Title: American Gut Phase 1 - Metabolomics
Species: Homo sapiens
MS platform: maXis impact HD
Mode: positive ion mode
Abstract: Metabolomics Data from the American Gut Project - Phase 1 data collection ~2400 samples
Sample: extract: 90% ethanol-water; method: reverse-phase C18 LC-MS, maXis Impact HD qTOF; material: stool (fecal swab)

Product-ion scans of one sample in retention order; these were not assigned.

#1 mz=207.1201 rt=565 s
83.0592(11); 124.0857(26)
133.0945(5); 148.0878(11)
150.0683(9); 162.0639(7)
165.1135(55); 166.0972(13)
190.0897(5); 207.1215(100)

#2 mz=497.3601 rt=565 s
85.0989(7); 98.9837(100)
116.9913(13); 121.0181(7)
133.0219(11); 135.0016(7)
145.0477(6); 255.2331(6)
267.1706(39); 268.1726(7)
375.2571(7); 435.3602(42)
436.3680(8); 438.2128(7)
457.3376(68); 458.3453(25)
495.5705(7); 497.3578(63)

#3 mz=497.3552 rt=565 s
87.0445(4); 98.9831(100)
133.0222(3); 169.2043(3)
208.1236(3); 251.1074(3)
261.1750(2); 267.1736(23)
268.1786(3); 283.2660(2)
342.3219(2); 435.3565(15)
436.3636(5); 453.3308(2)
457.3394(17); 458.3628(6)
494.5729(5); 497.3498(11)

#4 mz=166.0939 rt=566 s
82.0602(2); 83.0571(5)
84.0429(2); 84.0608(3)
123.0835(2); 124.0860(61)
125.0771(11); 126.1485(1)
138.0840(3); 142.9609(2)
149.0858(2); 166.0968(100)

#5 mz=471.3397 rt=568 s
98.9844(4); 150.0924(7)
223.1641(5); 283.1852(5)
299.0034(4); 380.3127(5)
400.7960(5); 402.7179(4)
409.1752(4); 415.7987(4)
429.0032(5); 433.3026(8)
457.3955(4); 467.9712(4)
468.3685(10); 468.4355(10)
469.1549(4); 471.3326(100)

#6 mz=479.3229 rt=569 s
85.0988(4); 98.9833(92)
100.9899(3); 116.9937(7)
124.9341(4); 148.0462(3)
228.2328(4); 244.0814(3)
256.2729(3); 267.1708(23)
311.1362(8); 386.2591(3)
422.3262(8); 435.3558(16)
436.3621(6); 477.2851(3)
477.3214(6); 479.3209(100)

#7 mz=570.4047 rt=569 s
98.9852(8); 101.0709(15)
135.0577(7); 143.9353(8)
197.1922(8); 226.9659(7)
276.2014(7); 282.2698(13)
283.2551(9); 310.3398(9)
349.2254(8); 367.8151(8)
457.3466(8); 567.2380(8)
567.4317(9); 567.5825(17)
568.5592(9); 570.4090(100)

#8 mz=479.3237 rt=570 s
98.9829(100); 116.0787(5)
116.9923(8); 119.0548(3)
124.9363(7); 127.0875(4)
171.1083(4); 227.1900(3)
267.1727(13); 268.1767(4)
284.2974(3); 311.1407(3)
329.1364(4); 435.3642(8)
436.3632(7); 476.4289(4)
477.4056(4); 479.3232(95)

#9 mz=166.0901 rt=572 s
83.0581(3); 84.0441(14)
123.0628(3); 123.0832(3)
124.0852(100); 125.0703(8)
148.0843(2); 149.0798(5)

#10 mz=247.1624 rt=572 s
107.9679(7); 110.0652(7)
122.0961(6); 124.0579(4)
124.0851(100); 125.0882(17)
128.0745(8); 138.0860(7)
148.0857(24); 149.0913(6)
162.0892(7); 165.1096(7)
166.1036(7); 186.0753(9)
206.1354(15); 230.1454(5)
245.1394(8)

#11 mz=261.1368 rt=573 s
92.9817(65); 137.0787(56)
189.0976(76); 200.0793(53)
201.1183(100); 217.1662(82)
218.1616(59); 230.8624(79)

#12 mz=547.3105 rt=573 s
104.0000(7); 158.9652(14)
175.1339(15); 188.8937(7)
250.2540(12); 281.2529(12)
297.1376(9); 311.1469(8)
325.2885(8); 381.2435(8)
479.2770(11); 479.3198(100)
480.3287(17); 544.3812(12)
545.2424(9); 545.3800(42)
545.4941(61); 547.3098(49)

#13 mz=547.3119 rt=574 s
101.0670(9); 111.0541(12)
114.0649(8); 117.0900(11)
126.0680(8); 140.1531(9)
141.1298(8); 267.9456(9)
271.2473(12); 299.2580(12)
373.2019(11); 479.3233(100)
480.2994(16); 480.3326(40)
544.4092(12); 545.3727(27)
545.4900(63); 547.3157(23)

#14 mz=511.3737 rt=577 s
83.0879(5); 84.0797(7)
85.0937(7); 120.9770(5)
133.0834(5); 147.0424(20)
170.7957(6); 181.1929(6)
225.2586(7); 238.8866(5)
298.0072(5); 363.4168(8)
409.3168(9); 418.1600(5)
491.4485(5); 508.5414(5)
509.5082(8); 511.3753(100)

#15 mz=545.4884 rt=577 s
112.0558(7); 124.9351(7)
146.9766(9); 157.0908(5)
170.0332(7); 207.0455(6)
208.9585(9); 299.2697(5)
464.8098(6); 479.3263(40)
480.3336(40); 483.3769(7)
493.7438(7); 536.8184(7)
542.5370(9); 543.3859(20)
543.4858(8); 545.4917(100)

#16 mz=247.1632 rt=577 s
118.0431(5); 121.0669(8)
124.0598(6); 124.0869(100)
125.0863(13); 127.1520(8)
148.0865(11); 180.1314(7)
189.1178(13); 203.1029(5)
204.0875(5); 206.1405(12)
247.1654(28)

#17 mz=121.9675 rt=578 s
121.9625(100); 122.0718(72)
122.0967(44)

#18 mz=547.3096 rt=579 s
110.0742(13); 112.0487(8)
153.1285(10); 247.0747(7)
288.1515(7); 299.2549(9)
333.1797(9); 388.9593(7)
435.3811(8); 479.3243(93)
480.3326(39); 481.3189(9)
518.2386(11); 544.3732(12)
545.3715(21); 545.4931(100)
545.5710(7); 547.3135(22)

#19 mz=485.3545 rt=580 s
90.9745(10); 118.0853(5)
119.0080(6); 120.0089(8)
133.0205(21); 134.0296(5)
165.0921(10); 219.1235(6)
233.1717(8); 284.2943(6)
358.9279(5); 426.2046(6)
466.2548(6); 482.4361(7)
482.4711(7); 482.5157(5)
483.3625(28); 485.3522(100)

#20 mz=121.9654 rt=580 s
80.9389(73); 82.0628(55)
121.9624(100)

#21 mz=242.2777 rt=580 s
85.1020(100); 99.1151(23)
143.0581(21); 173.1114(25)
184.0939(18); 195.2481(19)
224.1508(23)

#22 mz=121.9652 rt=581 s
81.0467(49); 121.9661(100)

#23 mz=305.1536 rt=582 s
113.0600(4); 212.2329(9)
257.9933(4); 264.1092(6)
303.1432(16); 305.1580(100)

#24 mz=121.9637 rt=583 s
107.0592(100); 120.0659(73)

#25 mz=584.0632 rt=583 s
89.0607(21); 98.9840(20)
107.0839(17); 148.0914(16)
157.1197(14); 168.0331(15)
206.1358(15); 225.9271(13)
266.2542(15); 305.1659(12)
438.9827(13); 479.3244(40)
560.3852(17); 572.0276(12)
581.2527(18); 582.3881(23)
582.4637(13); 584.0624(100)

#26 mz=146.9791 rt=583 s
104.0438(34); 122.9686(11)
123.9621(100); 130.0213(6)
133.9578(17); 146.9763(19)

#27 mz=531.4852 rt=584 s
101.0701(32); 116.8496(8)
147.0069(10); 196.9118(6)
228.2156(6); 240.0373(5)
240.2138(9); 255.2272(6)
285.0314(7); 302.2816(6)
316.9728(5); 363.0710(9)
401.2022(6); 441.1250(6)
528.4702(6); 529.3597(6)
529.3931(9); 531.4903(100)

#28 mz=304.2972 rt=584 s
91.0529(23); 151.0075(11)
155.9552(12); 157.1092(12)
159.1058(11); 168.0359(13)
170.0377(11); 184.9882(12)
190.0193(9); 212.2366(11)
213.2309(9); 244.1048(9)
258.0200(11); 304.2983(100)

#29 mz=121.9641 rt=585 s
119.0835(13); 121.9657(100)

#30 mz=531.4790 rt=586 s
101.0729(19); 103.0131(4)
152.9624(5); 161.1020(7)
175.0289(4); 193.0737(5)
216.9220(5); 236.0930(5)
357.0580(5); 424.8025(4)
451.0086(4); 464.9436(4)
465.2397(7); 528.5028(4)
529.3080(4); 529.3707(13)
529.4572(5); 531.4855(100)

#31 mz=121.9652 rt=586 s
82.0637(38); 121.9650(100)

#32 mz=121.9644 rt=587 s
83.0605(20); 93.0684(28)
112.8757(28); 121.9613(100)

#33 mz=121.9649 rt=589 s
96.0796(24); 121.9628(100)

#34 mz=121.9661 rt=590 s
108.0656(15); 121.9649(100)

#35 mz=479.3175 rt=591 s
98.9829(100); 107.9693(9)
124.9367(29); 172.1121(9)
184.9955(10); 199.0192(8)
207.0957(10); 216.9187(10)
267.1686(17); 311.1349(39)
312.1313(8); 321.2405(8)
345.0140(9); 414.7106(11)
418.2168(9); 435.3589(22)
459.2747(9); 477.3253(11)

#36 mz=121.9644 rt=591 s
121.0768(28); 121.9640(100)
122.0680(30); 122.0946(42)

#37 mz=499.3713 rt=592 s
80.9471(9); 147.0424(18)
148.0487(14); 212.2366(9)
233.1435(9); 262.1644(7)
365.1302(6); 425.3169(9)
455.4503(7); 457.2724(15)
457.3335(44); 458.3429(8)
496.2997(6); 496.3432(7)
496.8105(8); 497.2477(11)
497.3074(11); 499.3749(100)

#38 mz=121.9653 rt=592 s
95.0606(9); 107.0611(21)
120.0779(8); 121.9644(100)

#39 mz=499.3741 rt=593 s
97.0982(39); 119.0052(35)
133.0226(100); 135.0029(55)
145.0895(34); 147.0361(96)
232.1241(38); 284.8253(54)
373.9767(34); 442.3797(38)
445.2173(46); 457.2859(43)
457.3294(86); 458.3370(64)
496.3304(91); 497.2328(95)
497.3767(51); 497.4221(35)

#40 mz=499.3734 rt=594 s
98.9825(4); 133.0221(19)
134.0300(4); 147.0111(4)
194.0260(4); 226.9460(8)
254.0567(4); 328.1446(4)
331.1025(3); 412.3336(4)
457.2889(4); 457.3431(25)
458.3517(16); 496.4289(4)
497.2046(4); 497.3363(6)
497.8356(4); 499.3711(100)

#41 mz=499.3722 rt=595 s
84.0937(3); 87.0414(2)
89.0607(2); 133.0236(35)
134.0274(4); 151.0355(2)
399.2306(3); 411.3185(3)
412.3251(5); 457.1143(2)
457.3445(13); 475.4414(3)
476.4029(2); 496.3460(3)
497.2350(3); 497.2713(2)
497.5420(2); 499.3733(100)

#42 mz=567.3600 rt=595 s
133.0210(20); 136.0755(8)
139.1143(7); 164.1461(7)
265.2517(9); 267.2756(7)
282.2756(14); 310.2342(7)
310.3104(20); 310.3438(9)
312.2583(6); 312.3003(6)
447.3400(8); 497.2516(10)
499.3755(100); 500.3773(20)
565.5663(10); 567.3619(8)

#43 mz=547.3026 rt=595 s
80.9464(5); 114.0867(7)
124.9362(6); 210.1307(5)
252.2380(5); 311.1380(14)
311.2132(5); 319.3024(5)
398.1795(5); 479.3271(100)
480.3281(34); 481.2641(4)
481.3378(4); 483.9557(7)
500.4354(5); 544.4057(9)
545.3533(22); 545.4052(18)

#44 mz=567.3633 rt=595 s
133.0211(22); 135.1145(10)
201.0048(9); 227.9602(7)
233.1683(7); 265.2558(14)
310.3159(24); 311.3164(18)
390.1037(7); 480.3329(14)
499.3774(100); 500.3800(54)
548.5269(7); 564.4465(7)
565.2911(9); 565.3909(8)
565.5702(20); 567.3561(37)

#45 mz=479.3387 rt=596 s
98.9825(100); 106.9650(9)
116.9989(13); 124.9379(28)
192.0963(12); 267.1666(7)
289.1159(10); 305.1598(10)
311.0921(9); 311.1332(16)
421.1793(9); 435.3560(16)
476.2519(9); 477.2937(9)

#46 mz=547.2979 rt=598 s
107.9661(6); 133.9876(4)
149.1324(5); 170.0235(5)
211.0423(6); 216.9210(5)
232.1370(5); 267.2607(6)
296.8627(6); 302.2652(5)
312.0096(5); 479.2210(4)
479.3212(100); 480.3266(23)
481.3285(4); 528.4589(5)
529.9952(6); 545.3600(22)

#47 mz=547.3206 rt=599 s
124.9356(8); 154.1335(7)
259.1070(6); 264.2671(4)
276.0972(4); 311.3315(5)
339.0090(4); 341.2050(4)
461.2303(5); 472.4337(6)
479.1908(5); 479.3226(100)
480.3268(21); 483.4300(4)
544.3508(5); 545.3255(6)
545.3686(12); 547.3162(17)

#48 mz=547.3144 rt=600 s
115.0851(5); 124.9365(7)
265.2632(5); 276.0748(4)
282.2748(4); 311.1300(5)
311.2932(4); 361.1535(4)
389.2585(5); 405.9765(4)
463.1860(4); 479.3223(100)
480.3328(25); 481.2504(4)
486.9837(4); 543.9803(4)
545.3680(4); 545.4072(8)

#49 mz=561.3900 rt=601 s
87.9729(7); 124.0843(22)
158.9661(8); 161.8896(6)
169.9906(7); 195.0354(19)
265.2705(7); 282.2679(6)
310.3214(7); 474.8555(6)
543.7635(7); 546.5261(10)
558.4457(7); 558.5156(9)
559.2638(6); 559.3893(64)
559.5150(20); 561.3917(100)

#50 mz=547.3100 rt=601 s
80.9432(6); 112.0499(7)
140.9751(6); 164.9802(8)
311.1402(22); 312.1387(11)
409.2519(7); 479.2169(7)
479.3244(100); 480.3310(36)
481.3154(6); 507.3633(6)
544.3462(6); 545.2123(6)
545.3516(11); 545.4113(9)
545.5389(9); 547.3085(33)

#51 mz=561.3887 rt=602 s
124.0898(6); 125.0653(6)
125.0809(5); 126.0684(11)
130.0610(6); 195.0378(60)
196.0456(7); 258.0094(8)
263.0426(6); 469.3110(6)
486.9845(6); 495.2956(8)
516.3221(5); 546.5239(7)
559.3774(45); 559.4354(5)
559.5220(27); 561.3895(100)

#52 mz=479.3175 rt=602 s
98.9836(10); 124.9366(7)
176.0785(2); 240.9688(1)
256.2611(2); 262.1815(3)
271.0374(1); 311.1335(5)
312.1391(4); 312.1998(2)
330.1541(2); 342.7710(1)
382.8862(2); 400.0969(2)
464.3519(1); 476.9834(2)
479.3210(100)

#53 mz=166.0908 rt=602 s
83.0586(4); 85.0398(3)
108.0017(2); 114.9986(4)
122.0793(3); 123.0850(3)
124.0863(100); 125.0753(13)
148.0883(16)

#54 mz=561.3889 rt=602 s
124.0843(16); 125.0690(12)
126.0637(14); 195.0366(55)
252.1954(8); 261.0554(9)
282.2744(12); 374.0521(10)
394.0528(8); 479.3105(10)
515.3091(11); 541.9767(7)
553.3638(9); 558.3237(8)
558.9107(8); 559.3829(95)
559.5175(57); 561.3943(100)

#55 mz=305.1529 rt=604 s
155.9657(4); 169.0337(4)
189.9905(3); 212.2376(9)
262.1660(5); 283.0591(4)
303.1390(11); 305.1568(100)

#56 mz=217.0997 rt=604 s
80.9466(85); 86.0590(60)
90.9727(100); 97.1003(56)
119.0748(46); 131.1201(46)
134.0702(42); 135.8784(56)
148.0751(33); 158.0677(40)
159.0650(40); 176.0884(42)
202.1169(37)

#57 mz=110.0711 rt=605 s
83.0574(5); 110.0704(100)

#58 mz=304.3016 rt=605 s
119.0700(8); 148.0047(5)
151.0100(6); 168.0366(10)
169.0384(7); 170.0317(5)
190.0103(5); 191.0212(5)
234.0203(4); 236.9910(6)
245.1143(5); 258.0043(13)
261.1719(5); 290.7754(4)
293.8007(6); 302.3057(8)
304.3016(100)

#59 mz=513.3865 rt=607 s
80.9408(7); 89.0567(7)
101.0721(6); 133.0231(16)
147.0388(15); 161.0520(8)
176.0529(7); 218.9186(8)
284.8471(7); 290.9267(8)
294.1615(9); 333.1497(8)
380.9860(6); 411.3302(7)
453.1148(8); 454.1972(7)
492.4385(7); 513.3898(100)

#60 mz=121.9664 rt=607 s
121.0730(9); 121.9661(100)
122.0714(12); 122.0958(17)

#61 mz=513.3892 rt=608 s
127.1473(4); 146.9609(4)
147.0373(20); 157.1196(4)
218.9327(4); 226.9464(4)
239.1425(4); 290.0767(3)
345.1541(5); 411.3120(4)
412.3142(3); 457.3444(3)
458.3315(4); 466.9756(4)
467.3693(4); 510.2444(4)
511.4093(7); 513.3883(100)

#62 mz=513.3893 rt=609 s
147.0362(17); 147.0746(1)
211.0416(2); 219.0541(1)
226.9525(2); 233.1141(1)
284.2904(1); 296.9928(2)
366.0195(1); 378.8228(2)
379.9016(1); 411.3213(5)
446.1559(2); 457.3448(1)
459.3692(1); 469.1169(2)
511.8054(1); 513.3877(100)

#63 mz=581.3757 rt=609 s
147.0377(13); 148.0442(6)
168.0384(6); 177.1601(6)
282.2879(6); 296.2921(10)
297.9828(4); 300.0525(4)
312.3072(4); 331.9505(4)
451.1271(5); 495.0148(5)
512.1536(5); 513.3903(100)
514.3851(18); 515.4082(7)
540.9658(5); 581.3807(15)

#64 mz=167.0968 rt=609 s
84.0438(9); 108.0433(5)
111.0223(6); 124.0851(100)
125.0631(4); 125.0844(16)
126.0664(4); 126.0950(5)
148.0864(4); 149.0858(10)
165.1084(5); 167.0971(20)

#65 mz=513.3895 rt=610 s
147.0389(25); 148.0410(1)
158.9535(1); 177.0902(1)
190.9888(1); 211.9822(1)
308.8860(1); 345.0131(1)
366.1761(1); 411.3225(4)
412.2154(2); 423.0250(1)
442.9622(1); 492.5034(1)
494.4918(1); 510.4574(2)
511.3858(2); 513.3899(100)

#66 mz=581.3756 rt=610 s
85.1031(5); 124.0836(5)
146.9926(4); 147.0399(29)
226.9475(7); 313.3055(5)
411.3288(9); 479.3167(5)
480.3259(4); 495.3100(6)
513.3903(100); 513.4856(5)
514.3913(35); 541.0276(4)
579.1254(4); 579.3478(7)
579.4810(7); 581.3779(28)

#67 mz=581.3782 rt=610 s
80.9470(14); 147.0331(13)
171.0360(8); 184.1699(10)
187.1434(8); 188.0700(10)
280.2841(11); 312.2981(10)
327.2040(8); 411.3222(8)
435.3483(8); 457.4662(10)
513.3874(100); 514.3912(50)
554.8657(8); 578.2820(8)
578.8602(10); 581.3768(51)

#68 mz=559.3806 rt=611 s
124.0850(19); 163.0049(7)
183.0678(7); 237.1145(9)
266.9621(10); 268.9621(6)
311.2920(7); 326.9392(14)
361.3079(8); 362.9180(10)
372.9608(9); 445.2679(8)
515.3221(13); 543.3906(8)
556.4466(11); 557.4507(8)
557.5085(11); 559.3806(100)

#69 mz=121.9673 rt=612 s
121.0767(12); 121.9641(100)
122.0682(14)

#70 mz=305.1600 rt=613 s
80.9486(14); 91.0519(17)
92.0526(16); 152.0073(15)
168.0377(54); 170.0319(21)
172.0003(14); 172.0889(18)
174.0723(17); 190.0191(100)
212.2373(33); 222.9792(21)
303.1372(24)

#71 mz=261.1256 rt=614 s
90.9755(100); 108.0563(50)
125.0326(63); 159.1654(45)
164.1197(34); 173.0815(42)
189.1005(79); 193.1086(39)
193.1396(34); 202.0955(60)
221.1114(53); 222.1841(44)
233.1342(52); 239.0263(34)

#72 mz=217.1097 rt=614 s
80.9254(68); 80.9481(65)
86.0370(100); 90.9769(71)
159.0635(100); 176.0883(79)
177.1359(65)

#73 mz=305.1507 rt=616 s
87.9717(90); 91.0541(63)
104.0065(86); 136.1163(29)
151.0092(61); 161.0605(29)
168.0333(50); 169.0305(33)
170.0174(37); 178.1361(33)
190.0184(34); 190.1976(63)
191.0156(33); 212.2388(100)
213.2333(49); 264.9907(29)
303.1168(41); 303.1482(40)

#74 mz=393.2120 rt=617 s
85.0742(9); 90.9928(8)
158.0248(6); 166.9892(9)
168.0322(7); 182.8898(10)
190.0141(5); 226.9484(29)
227.1955(7); 314.1704(10)
391.1889(8); 391.2524(8)
393.2102(100)
